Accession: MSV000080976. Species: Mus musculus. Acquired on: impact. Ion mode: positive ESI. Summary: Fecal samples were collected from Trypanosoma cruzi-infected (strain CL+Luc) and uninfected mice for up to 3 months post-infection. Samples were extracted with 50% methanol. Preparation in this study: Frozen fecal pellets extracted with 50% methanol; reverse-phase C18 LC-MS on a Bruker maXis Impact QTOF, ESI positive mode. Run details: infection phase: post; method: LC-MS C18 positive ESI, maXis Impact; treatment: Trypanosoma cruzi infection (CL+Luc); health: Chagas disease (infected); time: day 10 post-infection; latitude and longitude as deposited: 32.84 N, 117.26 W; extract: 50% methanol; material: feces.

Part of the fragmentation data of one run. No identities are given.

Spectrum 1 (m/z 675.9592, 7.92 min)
# BIG PEAKS (above 30% of base peak)
117.0952 157.1103 175.1374 233.1781 331.2108 447.2957 463.2468 521.2949 637.3809 672.4507

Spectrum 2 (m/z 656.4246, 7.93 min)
# BIG PEAKS (above 30% of base peak)
656.4238
# SMALL PEAKS (below 5%)
103.0433 117.0961 175.1355 186.1299 233.1768 313.2001 477.2713 627.9232 651.3912

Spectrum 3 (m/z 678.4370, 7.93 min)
# BIG PEAKS (above 30% of base peak)
678.4362
# SMALL PEAKS (below 5%)
103.0440 117.0954 175.1377 405.2088 463.2527 521.2891 579.3391 637.3756 649.4289

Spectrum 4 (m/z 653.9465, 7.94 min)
# BIG PEAKS (above 30% of base peak)
103.0434 117.0947 157.1261 175.1362 419.2278 477.2675 593.3550 620.4149 627.4252 651.3984

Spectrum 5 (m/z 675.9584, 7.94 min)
# BIG PEAKS (above 30% of base peak)
103.0444 117.0958 175.1366 233.1769 347.1693 579.3386 637.3833 649.4377 672.4518 672.9532

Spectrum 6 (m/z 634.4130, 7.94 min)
# BIG PEAKS (above 30% of base peak)
634.4108
# SMALL PEAKS (below 5%)
115.0796 117.0946 157.1268 175.1372 313.1986 375.1979 433.2466 598.3981 605.4061

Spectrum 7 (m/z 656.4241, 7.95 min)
# BIG PEAKS (above 30% of base peak)
656.4243
# SMALL PEAKS (below 5%)
103.0437 117.0958 175.1367 233.1764 419.2238 477.2686 535.3118 627.4204 651.3945

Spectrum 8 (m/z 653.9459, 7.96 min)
# BIG PEAKS (above 30% of base peak)
103.0442 117.0952 157.1282 175.1366 233.1793 389.2535 477.2742 593.3507 650.4367 651.3959

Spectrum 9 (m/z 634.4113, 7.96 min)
# BIG PEAKS (above 30% of base peak)
634.4097
# MID-SIZE PEAKS (5-30%)
117.0954
# SMALL PEAKS (below 5%)
103.0439 131.0739 157.1257 175.1354 375.2018 433.2426 605.4119 607.3632

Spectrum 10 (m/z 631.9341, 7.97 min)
# BIG PEAKS (above 30% of base peak)
117.0956 157.1241 175.1370 186.1287 233.1792 375.2020 433.2390 549.3261 605.4096 607.3702

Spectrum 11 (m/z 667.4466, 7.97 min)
# BIG PEAKS (above 30% of base peak)
117.0960 131.0746 175.1371 579.3370 634.4117 663.9193 664.4146 664.9144 665.4075 665.4981

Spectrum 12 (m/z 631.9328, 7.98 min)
# BIG PEAKS (above 30% of base peak)
103.0430 117.0958 157.1083 175.1368 233.1778 433.2438 447.2921 491.2845 605.4089 607.3724

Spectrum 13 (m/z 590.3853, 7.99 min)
# BIG PEAKS (above 30% of base peak)
554.3743 590.3845
# MID-SIZE PEAKS (5-30%)
131.0752 175.1363 554.8737 555.3755
# SMALL PEAKS (below 5%)
117.0951 389.2515 555.8749 587.3837

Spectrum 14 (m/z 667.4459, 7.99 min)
# BIG PEAKS (above 30% of base peak)
117.0955 131.0751 175.1369 634.4125 634.9088 664.4094 664.9118 665.4256 665.4910
# MID-SIZE PEAKS (5-30%)
663.9114

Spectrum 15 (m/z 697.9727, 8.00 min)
# BIG PEAKS (above 30% of base peak)
117.0956 131.0745 694.4637 694.9636
# MID-SIZE PEAKS (5-30%)
175.1375 233.1813 333.1544 693.9714 695.4726 696.4158

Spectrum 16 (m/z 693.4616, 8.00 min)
# BIG PEAKS (above 30% of base peak)
693.4588
# MID-SIZE PEAKS (5-30%)
117.0953 131.0741 133.0909 175.1362 656.4263 656.9222 689.9266 690.4363 691.4630

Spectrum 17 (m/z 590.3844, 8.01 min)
# BIG PEAKS (above 30% of base peak)
554.3738 590.3825
# MID-SIZE PEAKS (5-30%)
131.0756 175.1364 554.8765 555.3796
# SMALL PEAKS (below 5%)
117.0971 447.2943 532.6881 555.8777

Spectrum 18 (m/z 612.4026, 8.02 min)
# BIG PEAKS (above 30% of base peak)
612.3973
# SMALL PEAKS (below 5%)
117.0580 117.0960 131.0740 175.1381 279.2350 552.0323 576.3846 583.3948 583.8986

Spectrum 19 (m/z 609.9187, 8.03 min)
# BIG PEAKS (above 30% of base peak)
117.0965 175.1364 233.1768 279.2350 389.2361 583.3957 583.8977 606.4084 606.7193 607.0559

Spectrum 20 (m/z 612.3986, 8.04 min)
# BIG PEAKS (above 30% of base peak)
612.3970
# SMALL PEAKS (below 5%)
99.0859 117.0587 117.0949 175.1375 389.2191 447.2865 505.3047 583.3982 583.8953

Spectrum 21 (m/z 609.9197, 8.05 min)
# BIG PEAKS (above 30% of base peak)
117.0950 175.1371 389.2136 447.2580 505.3030 563.3408 583.3932 583.9042 606.4094 607.4000

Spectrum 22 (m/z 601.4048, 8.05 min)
# BIG PEAKS (above 30% of base peak)
337.2059
# MID-SIZE PEAKS (5-30%)
117.0594 117.0965 319.1985 325.2120 338.2116 355.2164 389.2173 447.2581 598.3817

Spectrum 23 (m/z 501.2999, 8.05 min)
# BIG PEAKS (above 30% of base peak)
499.3407 501.2978
# MID-SIZE PEAKS (5-30%)
498.3595
# SMALL PEAKS (below 5%)
481.3270

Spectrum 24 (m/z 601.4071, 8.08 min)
# BIG PEAKS (above 30% of base peak)
337.2074
# MID-SIZE PEAKS (5-30%)
117.0578 117.0951 319.1955 325.2151 338.2121 355.2177 505.3018 599.4249
# SMALL PEAKS (below 5%)
447.2568

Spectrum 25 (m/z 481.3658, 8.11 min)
# BIG PEAKS (above 30% of base peak)
479.3162 481.3668
# MID-SIZE PEAKS (5-30%)
135.1207 165.0936 187.0807 321.2780 331.2639 399.3218 479.2430
# SMALL PEAKS (below 5%)
465.3788

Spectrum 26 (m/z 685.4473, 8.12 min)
# BIG PEAKS (above 30% of base peak)
685.4438
# MID-SIZE PEAKS (5-30%)
117.0956
# SMALL PEAKS (below 5%)
103.0446 175.1369 186.1291 233.1790 361.1850 389.2525 593.3445 651.3936

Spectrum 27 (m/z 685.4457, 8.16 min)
# BIG PEAKS (above 30% of base peak)
685.4441
# SMALL PEAKS (below 5%)
103.0439 117.0953 175.1364 233.1775 313.1992 419.2277 447.2940 593.3525 651.3931

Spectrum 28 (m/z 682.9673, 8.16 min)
# BIG PEAKS (above 30% of base peak)
99.0857 117.0963 157.1260 175.1375 233.1801 651.3923 679.4572
# MID-SIZE PEAKS (5-30%)
419.2305 593.3535 656.9482

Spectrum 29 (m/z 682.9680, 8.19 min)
# BIG PEAKS (above 30% of base peak)
117.0955 175.1369 205.1099 233.1795 447.2913 651.3927 679.4601 679.9583
# MID-SIZE PEAKS (5-30%)
103.0439 313.1996

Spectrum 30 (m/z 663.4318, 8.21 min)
# BIG PEAKS (above 30% of base peak)
663.4329
# MID-SIZE PEAKS (5-30%)
117.0957
# SMALL PEAKS (below 5%)
103.0436 175.1352 233.1794 389.2542 549.3262 607.3672 634.4353 661.4618

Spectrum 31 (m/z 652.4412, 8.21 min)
# BIG PEAKS (above 30% of base peak)
103.0423 117.0946 175.1349 337.2735 375.2049 433.2419 607.3697 648.9128 649.4102 649.9130

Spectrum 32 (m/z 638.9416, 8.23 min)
# BIG PEAKS (above 30% of base peak)
117.0952 175.1368 389.2531 447.2581 505.2994 581.3795 612.4238 612.9200 621.3848 635.4237

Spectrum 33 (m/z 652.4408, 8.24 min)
# BIG PEAKS (above 30% of base peak)
117.0952 175.1363 233.1769 337.2751 549.3247 648.9083 649.4088 649.9056 650.0778 650.4172

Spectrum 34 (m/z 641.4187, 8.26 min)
# BIG PEAKS (above 30% of base peak)
641.4180
# SMALL PEAKS (below 5%)
117.0963 175.1359 389.2184 389.2495 447.2633 505.3009 612.4171 612.9194 621.3878

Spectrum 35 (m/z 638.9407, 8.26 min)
# BIG PEAKS (above 30% of base peak)
117.0947 175.1367 389.2162 447.2607 505.2973 612.4181 612.9187 621.3862 635.4230 635.7352

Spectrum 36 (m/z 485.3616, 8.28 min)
# BIG PEAKS (above 30% of base peak)
485.3607
# MID-SIZE PEAKS (5-30%)
483.3799

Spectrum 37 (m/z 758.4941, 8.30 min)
# BIG PEAKS (above 30% of base peak)
758.4923
# MID-SIZE PEAKS (5-30%)
117.0953 175.1369
# SMALL PEAKS (below 5%)
99.0857 186.1279 233.1773 389.2557 447.2947 623.3610 681.3991

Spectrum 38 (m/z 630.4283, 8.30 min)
# BIG PEAKS (above 30% of base peak)
117.0578 117.0953 175.1365 389.2164 389.2531 447.2562 563.3369 621.3864 627.4036 627.4518

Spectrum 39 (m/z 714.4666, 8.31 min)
# BIG PEAKS (above 30% of base peak)
714.4664
# MID-SIZE PEAKS (5-30%)
117.0957
# SMALL PEAKS (below 5%)
99.0846 103.0440 175.1371 233.1784 389.2549 419.2247 651.3936 709.4349

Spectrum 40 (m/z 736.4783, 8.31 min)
# BIG PEAKS (above 30% of base peak)
736.4787
# MID-SIZE PEAKS (5-30%)
117.0960 175.1356
# SMALL PEAKS (below 5%)
157.1075 186.1269 337.2725 389.2497 447.2917 579.3350 695.4229

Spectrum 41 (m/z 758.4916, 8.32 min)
# BIG PEAKS (above 30% of base peak)
758.4926
# MID-SIZE PEAKS (5-30%)
117.0955 175.1364
# SMALL PEAKS (below 5%)
157.1076 186.1284 233.1789 447.2986 449.2374 623.3586 681.4012

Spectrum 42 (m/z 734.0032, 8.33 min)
# BIG PEAKS (above 30% of base peak)
117.0955 175.1366 405.2076 695.4158 730.4859 730.9861
# MID-SIZE PEAKS (5-30%)
157.1264 186.1292 306.2831 637.3766

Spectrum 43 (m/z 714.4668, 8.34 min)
# BIG PEAKS (above 30% of base peak)
714.4663
# MID-SIZE PEAKS (5-30%)
117.0959
# SMALL PEAKS (below 5%)
99.0855 175.1364 389.2540 419.2273 477.2668 535.3090 651.3962 709.4395

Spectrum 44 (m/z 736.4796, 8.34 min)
# BIG PEAKS (above 30% of base peak)
736.4794
# MID-SIZE PEAKS (5-30%)
117.0952 175.1371
# SMALL PEAKS (below 5%)
103.0443 157.1093 157.1249 186.1280 233.1784 389.2536 447.2913

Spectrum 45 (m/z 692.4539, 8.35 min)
# BIG PEAKS (above 30% of base peak)
692.4530
# SMALL PEAKS (below 5%)
103.0435 117.0963 157.1076 175.1361 233.1786 389.2549 433.2415 491.2845 665.4110

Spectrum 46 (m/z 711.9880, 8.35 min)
# BIG PEAKS (above 30% of base peak)
103.0438 117.0963 157.1076 175.1367 233.1794 389.2519 535.3080 593.3535 651.3935 709.4382

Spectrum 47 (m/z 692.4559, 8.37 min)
# BIG PEAKS (above 30% of base peak)
692.4540
# SMALL PEAKS (below 5%)
103.0441 117.0960 175.1371 233.1781 389.2503 433.2426 447.2962 491.2830 665.4116

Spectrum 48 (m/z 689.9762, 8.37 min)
# BIG PEAKS (above 30% of base peak)
99.0849 103.0436 117.0957 175.1364 233.1784 375.2048 433.2450 447.2952 549.3311 665.4107

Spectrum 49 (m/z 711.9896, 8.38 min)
# BIG PEAKS (above 30% of base peak)
117.0961 175.1359 447.2905 477.2657 651.3929 708.4813 708.7990 709.1338 709.4410 709.4644

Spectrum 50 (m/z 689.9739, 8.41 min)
# BIG PEAKS (above 30% of base peak)
103.0437 117.0954 175.1373 233.1782 549.3289 607.3719 665.4151 686.4634
# MID-SIZE PEAKS (5-30%)
375.1984 389.2544

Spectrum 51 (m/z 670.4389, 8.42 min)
# BIG PEAKS (above 30% of base peak)
670.4399
# SMALL PEAKS (below 5%)
117.0954 157.1272 175.1370 389.2209 389.2492 447.2592 447.2875 641.4344 641.9368

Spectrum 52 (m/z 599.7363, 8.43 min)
# BIG PEAKS (above 30% of base peak)
89.0645 117.0948 157.1258 175.1364 313.2015 389.2500 447.2943 563.3869 597.3448
# MID-SIZE PEAKS (5-30%)
177.1162

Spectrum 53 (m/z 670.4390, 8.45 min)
# BIG PEAKS (above 30% of base peak)
670.4381
# MID-SIZE PEAKS (5-30%)
117.0951
# SMALL PEAKS (below 5%)
175.1371 389.2540 447.2559 447.2917 505.2983 563.3414 621.3798 641.4341

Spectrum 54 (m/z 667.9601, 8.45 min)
# BIG PEAKS (above 30% of base peak)
117.0956 175.1362 641.4329 664.7626 665.0975 665.4333
# MID-SIZE PEAKS (5-30%)
389.2506 447.2533 664.4478 665.7618

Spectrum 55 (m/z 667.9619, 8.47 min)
# BIG PEAKS (above 30% of base peak)
117.0941 641.4370 664.4547 664.7646 665.0991 665.4293
# MID-SIZE PEAKS (5-30%)
175.1374 389.2516 447.2534 665.7673

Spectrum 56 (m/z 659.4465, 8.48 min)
# BIG PEAKS (above 30% of base peak)
117.0599 117.0961 133.0880 157.1274 175.1373 233.1783 505.2978 563.3431 656.4189 657.4656

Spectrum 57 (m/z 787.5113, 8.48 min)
# BIG PEAKS (above 30% of base peak)
787.5129
# MID-SIZE PEAKS (5-30%)
117.0953 175.1360
# SMALL PEAKS (below 5%)
157.1088 157.1244 186.1278 233.1774 313.2012 447.2896 681.4072

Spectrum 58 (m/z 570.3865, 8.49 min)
# BIG PEAKS (above 30% of base peak)
117.0968 133.0895 175.1364 313.2020 331.2124 389.2528 393.2085 447.2948 505.3396 567.3520

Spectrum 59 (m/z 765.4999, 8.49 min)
# BIG PEAKS (above 30% of base peak)
765.4999
# MID-SIZE PEAKS (5-30%)
117.0953 175.1368
# SMALL PEAKS (below 5%)
99.0853 157.1070 186.1272 233.1767 389.2533 637.3746 753.4618

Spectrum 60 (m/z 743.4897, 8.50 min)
# BIG PEAKS (above 30% of base peak)
743.4879
# MID-SIZE PEAKS (5-30%)
117.0953 175.1369
# SMALL PEAKS (below 5%)
99.0847 103.0443 157.1077 186.1287 389.2498 505.3365 709.4330

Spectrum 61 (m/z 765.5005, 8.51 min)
# BIG PEAKS (above 30% of base peak)
765.5012
# MID-SIZE PEAKS (5-30%)
117.0950
# SMALL PEAKS (below 5%)
157.1073 175.1368 233.1760 389.2535 447.2919 579.3361 695.4223 753.4640

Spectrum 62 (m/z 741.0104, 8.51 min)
# BIG PEAKS (above 30% of base peak)
103.0441 117.0953 157.1254 175.1372 233.1787 389.2538 447.2951 535.3102 651.3936 737.4850

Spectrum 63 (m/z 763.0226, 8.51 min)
# BIG PEAKS (above 30% of base peak)
99.0852 103.0442 117.0959 175.1372 186.1271 233.1771 389.2531 579.3360 753.4649 759.5143

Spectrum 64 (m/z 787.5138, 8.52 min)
# BIG PEAKS (above 30% of base peak)
787.5156
# MID-SIZE PEAKS (5-30%)
117.0960 175.1367 447.2951
# SMALL PEAKS (below 5%)
103.0433 157.1080 233.1782 389.2511 449.2379 739.4434

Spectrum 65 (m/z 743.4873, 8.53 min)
# BIG PEAKS (above 30% of base peak)
743.4868
# MID-SIZE PEAKS (5-30%)
117.0955 175.1372
# SMALL PEAKS (below 5%)
157.1072 186.1281 233.1785 389.2526 447.2918 477.2680 709.4332

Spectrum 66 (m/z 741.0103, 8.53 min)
# BIG PEAKS (above 30% of base peak)
99.0857 117.0962 157.1076 157.1264 175.1371 233.1784 389.2522 447.2946 477.2700 709.4333

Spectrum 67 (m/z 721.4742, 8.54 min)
# BIG PEAKS (above 30% of base peak)
721.4744
# MID-SIZE PEAKS (5-30%)
117.0954
# SMALL PEAKS (below 5%)
175.1364 233.1780 375.1998 389.2518 433.2438 447.2950 607.3589 665.4108

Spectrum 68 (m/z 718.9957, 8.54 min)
# BIG PEAKS (above 30% of base peak)
103.0439 115.0804 117.0954 157.1286 175.1366 233.1774 389.2513 447.2993 607.3677 665.4086

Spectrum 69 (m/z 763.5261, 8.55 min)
# BIG PEAKS (above 30% of base peak)
87.0486 115.0793 117.0951 157.1062 175.1367 447.2940 579.3373 637.3749 753.4630 760.0137

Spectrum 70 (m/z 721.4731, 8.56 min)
# BIG PEAKS (above 30% of base peak)
721.4726
# MID-SIZE PEAKS (5-30%)
117.0951 175.1360
# SMALL PEAKS (below 5%)
103.0437 157.1077 389.2535 433.2412 491.2846 549.3275 607.3699

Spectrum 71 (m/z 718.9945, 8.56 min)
# BIG PEAKS (above 30% of base peak)
103.0436 117.0950 157.1272 175.1375 186.1278 233.1772 389.2528 549.3217 607.3645 665.3987

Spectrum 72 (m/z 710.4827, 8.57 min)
# BIG PEAKS (above 30% of base peak)
115.0807 117.0956 175.1353 233.1800 433.2392 491.2806 665.4102 707.4741 707.9747 708.4752

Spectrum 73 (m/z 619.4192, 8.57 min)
# BIG PEAKS (above 30% of base peak)
87.0493 117.0945 133.0900 175.1365 331.2117 389.2498 447.2958 505.3383 597.3385 616.3923

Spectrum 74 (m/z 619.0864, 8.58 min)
# BIG PEAKS (above 30% of base peak)
117.0946 133.0910 175.1373 233.1790 331.2086 371.2490 389.2530 447.2911 505.3357 563.3762

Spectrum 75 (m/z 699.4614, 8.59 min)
# BIG PEAKS (above 30% of base peak)
699.4590
# MID-SIZE PEAKS (5-30%)
117.0959 175.1373
# SMALL PEAKS (below 5%)
133.0914 157.1271 233.1786 447.2913 563.3428 621.3861 679.4222

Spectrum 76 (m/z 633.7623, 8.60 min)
# BIG PEAKS (above 30% of base peak)
117.0956 175.1378 313.2003 331.2119 389.2516 447.2948 505.3330 563.3812 621.4211
# MID-SIZE PEAKS (5-30%)
133.0901

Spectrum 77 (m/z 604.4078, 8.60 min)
# BIG PEAKS (above 30% of base peak)
99.0856 117.0953 133.0896 175.1355 331.2097 389.2571 433.2699 447.2896 505.3322 601.3958

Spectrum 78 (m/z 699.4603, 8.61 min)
# BIG PEAKS (above 30% of base peak)
699.4608
# SMALL PEAKS (below 5%)
117.0953 133.0908 175.1376 389.2509 447.2602 447.2921 621.3844 670.9638 679.4211

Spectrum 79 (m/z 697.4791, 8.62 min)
# BIG PEAKS (above 30% of base peak)
115.0799 117.0961 175.1367 233.1788 389.2170 447.2966 639.4235 670.4545 670.9655 679.4246

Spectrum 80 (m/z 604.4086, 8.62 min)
# BIG PEAKS (above 30% of base peak)
117.0964 133.0892 175.1371 313.1989 371.2405 389.2537 437.2377 447.2941 505.3363 553.3174

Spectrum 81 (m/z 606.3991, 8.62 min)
# BIG PEAKS (above 30% of base peak)
606.3968
# MID-SIZE PEAKS (5-30%)
117.0954 175.1367 331.2110 389.2512 437.2355 447.2951 505.3379 563.3754 603.4152

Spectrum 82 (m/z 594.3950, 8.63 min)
# BIG PEAKS (above 30% of base peak)
591.3879 591.7214 592.0563
# MID-SIZE PEAKS (5-30%)
117.0951 389.2549 505.3367 592.3928 592.7298
# SMALL PEAKS (below 5%)
447.2955 563.3746

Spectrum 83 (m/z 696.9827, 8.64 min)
# BIG PEAKS (above 30% of base peak)
117.0955 175.1370 233.1781 389.2206 447.2644 447.2932 505.2978 505.3253 563.3453 621.3827

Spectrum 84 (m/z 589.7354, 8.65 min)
# BIG PEAKS (above 30% of base peak)
117.0955 175.1363 177.1156 331.2131 389.2518 447.2938 505.3314 563.3754 567.3414
# MID-SIZE PEAKS (5-30%)
371.2378

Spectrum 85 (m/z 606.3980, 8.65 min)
# BIG PEAKS (above 30% of base peak)
606.3960
# MID-SIZE PEAKS (5-30%)
117.0953 133.0907 175.1377 389.2517 447.2923 505.3343 563.3734 578.3645 603.4052

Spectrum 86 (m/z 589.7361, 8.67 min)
# BIG PEAKS (above 30% of base peak)
117.0946 133.0901 175.1371 331.2113 389.2528 393.2118 447.2941 505.3322 563.3806 567.3374

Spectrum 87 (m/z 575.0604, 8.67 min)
# BIG PEAKS (above 30% of base peak)
117.0957 133.0897 175.1368 313.1994 331.2119 389.2509 447.2924 505.3338 563.3753 572.0364

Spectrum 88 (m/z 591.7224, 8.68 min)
# BIG PEAKS (above 30% of base peak)
591.7221
# MID-SIZE PEAKS (5-30%)
117.0954 175.1364 313.1982 331.2087 389.2526 393.2085 447.2914 505.3362 567.3345

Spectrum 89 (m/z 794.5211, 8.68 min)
# BIG PEAKS (above 30% of base peak)
794.5206
# MID-SIZE PEAKS (5-30%)
117.0955 175.1363
# SMALL PEAKS (below 5%)
157.1256 186.1270 233.1770 389.2527 447.2942 579.3365 753.4581

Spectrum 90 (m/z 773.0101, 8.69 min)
# BIG PEAKS (above 30% of base peak)
773.0095
# MID-SIZE PEAKS (5-30%)
117.0953 175.1364 389.2512
# SMALL PEAKS (below 5%)
233.1774 361.1836 447.2956 535.3098 651.3943 709.4340

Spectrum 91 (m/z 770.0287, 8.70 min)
# BIG PEAKS (above 30% of base peak)
117.0956 175.1362 186.1274 233.1790 389.2540 447.2952 535.3071 651.3890 709.4366 767.4807

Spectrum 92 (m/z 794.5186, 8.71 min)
# BIG PEAKS (above 30% of base peak)
794.5206
# MID-SIZE PEAKS (5-30%)
117.0955 175.1369
# SMALL PEAKS (below 5%)
99.0852 157.1066 389.2533 447.2958 579.3346 637.3726 695.4158

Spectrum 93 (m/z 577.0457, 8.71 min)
# BIG PEAKS (above 30% of base peak)
577.0458
# MID-SIZE PEAKS (5-30%)
117.0954 175.1349 313.2036 331.2120 349.1840 389.2509 447.2941 505.3349 563.3730

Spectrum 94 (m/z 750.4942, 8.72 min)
# BIG PEAKS (above 30% of base peak)
750.4951
# MID-SIZE PEAKS (5-30%)
117.0952 747.4811 747.8175 748.1556
# SMALL PEAKS (below 5%)
175.1366 186.1282 389.2537 607.3648 748.4893

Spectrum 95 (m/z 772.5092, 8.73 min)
# BIG PEAKS (above 30% of base peak)
772.5081
# MID-SIZE PEAKS (5-30%)
117.0954 175.1360
# SMALL PEAKS (below 5%)
186.1284 233.1791 389.2528 419.2247 447.2928 477.2672 767.4747

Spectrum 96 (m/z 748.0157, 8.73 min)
# BIG PEAKS (above 30% of base peak)
117.0951 175.1367 186.1278 233.1792 389.2512 447.2949 491.2797 744.8453 745.1832 745.5145

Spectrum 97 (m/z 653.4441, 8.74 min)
# BIG PEAKS (above 30% of base peak)
117.0956 133.0908 175.1364 233.1774 389.2541 447.2944 505.3352 563.3723 595.3972
# MID-SIZE PEAKS (5-30%)
89.0649

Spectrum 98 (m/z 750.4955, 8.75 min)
# BIG PEAKS (above 30% of base peak)
750.4953
# MID-SIZE PEAKS (5-30%)
117.0951 175.1367 747.4866 747.8215 748.1581
# SMALL PEAKS (below 5%)
389.2526 447.2929 505.3337 748.4915

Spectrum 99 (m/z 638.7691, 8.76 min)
# BIG PEAKS (above 30% of base peak)
115.0801 117.0959 133.0901 175.1367 389.2535 447.2928 481.2577 505.3322 563.3793 635.4066

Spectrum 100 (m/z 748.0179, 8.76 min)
# BIG PEAKS (above 30% of base peak)
99.0853 117.0952 175.1363 389.2524 447.2957 665.4102 744.5055 744.8473 745.1781 745.5200
